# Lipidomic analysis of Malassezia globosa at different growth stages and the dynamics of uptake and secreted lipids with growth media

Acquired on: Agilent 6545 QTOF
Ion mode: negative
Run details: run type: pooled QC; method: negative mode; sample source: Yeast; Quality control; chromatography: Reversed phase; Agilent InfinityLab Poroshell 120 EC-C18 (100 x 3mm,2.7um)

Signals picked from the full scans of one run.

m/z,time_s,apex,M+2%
217.035,641,1.0e3,-
489.316,645,1.5e3,-
168.836,645,1.7e3,-
129.021,647,1.8e3,-
161.005,647,1.3e3,-
128.002,647,1.1e3,-
694.543,648,1.1e3,-
172.831,649,1.3e3,-
134.894,649,1.0e3,-
176.005,650,1.0e3,-
247.024,650,1.3e3,-
156.013,650,1.5e3,-
107.025,650,1.1e3,-
239.060,652,3.0e3,-
313.079,652,1.2e3,-
945.207,652,1.8e3,68
223.028,653,2.0e3,-
165.041,653,1.4e3,-
233.029,655,1.3e3,-
170.833,656,2.2e3,-
767.176,656,1.1e3,-
116.928,656,1.0e3,-
105.017,657,1.4e3,-
219.049,657,1.3e3,-
235.023,657,1.6e3,-
249.021,658,2.3e3,-
132.013,658,2.3e3,-
714.569,658,1.5e3,-
768.177,658,1.1e3,-
104.001,658,1.0e3,-
247.024,659,1.5e3,-
255.236,661,1.4e3,-
129.000,661,1.3e3,-
231.013,661,1.3e3,-
246.026,662,1.6e3,-
109.041,663,1.1e3,-
104.997,664,1.9e3,-
159.021,665,1.0e3,-
149.004,666,1.6e3,-
112.007,667,1.5e3,-
